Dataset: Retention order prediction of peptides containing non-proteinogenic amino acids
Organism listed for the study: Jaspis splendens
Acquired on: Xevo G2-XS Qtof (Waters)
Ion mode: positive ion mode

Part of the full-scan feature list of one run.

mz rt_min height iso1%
354.932 0.71 3.7e2 -
756.860 0.71 3.3e2 -
385.870 0.71 3.2e2 -
726.862 0.71 3.1e2 -
452.898 0.72 5.5e2 -
286.959 0.72 5.1e2 -
289.067 0.72 4.8e2 -
102.008 0.72 4.7e2 -
160.993 0.72 4.6e2 -
468.907 0.72 4.5e2 -
175.090 0.72 4.3e2 -
107.003 0.72 4.1e2 -
242.998 0.72 3.3e2 -
214.913 0.72 3.1e2 -
69.984 0.72 5.2e2 -
527.897 0.72 5.1e2 -
73.530 0.72 3.6e2 -
414.924 0.72 3.4e2 -
582.390 0.72 3.3e2 -
217.126 0.72 2.8e2 -
538.888 0.72 2.9e2 -
67.020 0.72 2.8e2 -
297.939 0.72 5.2e2 -
470.919 0.72 3.6e2 -
200.091 0.72 2.9e2 -
868.846 0.72 2.8e2 -
414.867 0.72 4.0e2 -
106.002 0.72 3.4e2 -
356.932 0.72 2.7e2 -
698.870 0.72 2.5e2 -
226.989 0.72 5.9e2 -
130.013 0.72 4.7e2 -
82.543 0.72 4.3e2 -
185.959 0.73 5.9e2 -
221.084 0.73 5.1e2 -
499.906 0.73 4.9e2 -
153.035 0.73 4.0e2 -
453.901 0.73 3.5e2 -
500.904 0.73 3.2e2 -
583.389 0.73 3.0e2 -
230.965 0.73 2.9e2 -
200.099 0.73 2.6e2 -
726.881 0.73 2.3e2 -
156.010 0.73 5.7e2 -
134.995 0.73 5.5e2 -
244.001 0.73 4.7e2 -
153.032 0.73 3.1e2 -
586.895 0.73 2.8e2 -
756.876 0.73 2.4e2 -
82.536 0.73 5.6e2 -
186.960 0.73 4.6e2 -
414.872 0.73 4.6e2 -
528.890 0.73 4.1e2 -
88.001 0.73 3.9e2 -
983.830 0.73 3.6e2 -
103.002 0.73 3.1e2 -
106.009 0.73 3.0e2 -
468.914 0.73 2.6e2 -
129.017 0.73 5.9e2 -
583.894 0.73 5.6e2 -
289.060 0.73 5.2e2 -
470.910 0.73 3.2e2 -
101.018 0.73 2.8e2 -
497.913 0.73 4.4e2 -
106.999 0.73 3.0e2 -
584.894 0.74 4.8e2 -
244.018 0.74 4.4e2 -
113.009 0.74 3.9e2 -
231.915 0.74 2.9e2 -
131.035 0.74 2.7e2 -
70.984 0.74 2.3e2 -
141.958 0.74 3.5e2 -
314.949 0.74 2.9e2 -
500.916 0.74 2.8e2 -
185.963 0.74 4.4e2 -
66.016 0.74 3.0e2 -
134.993 0.74 2.8e2 -
271.944 0.74 4.0e2 -
221.087 0.75 2.8e2 -
225.980 0.75 4.6e2 -
542.881 0.75 2.9e2 -
387.928 0.75 3.8e2 -
541.896 0.75 3.3e2 -
336.933 0.75 3.1e2 -
608.883 0.75 2.4e2 -
406.915 0.75 3.3e2 -
540.887 0.76 4.3e2 -
472.911 0.76 3.5e2 -
132.994 0.76 3.4e2 -
88.994 0.76 2.9e2 -
336.939 0.76 2.4e2 -
608.894 0.76 5.0e2 -
358.932 0.76 2.4e2 -
388.923 0.76 4.4e2 -
840.839 0.76 4.1e2 -
976.824 0.76 4.0e2 -
157.065 0.76 2.8e2 -
1066.809 0.76 3.9e2 67
728.864 0.76 3.4e2 -
205.954 0.76 2.5e2 -
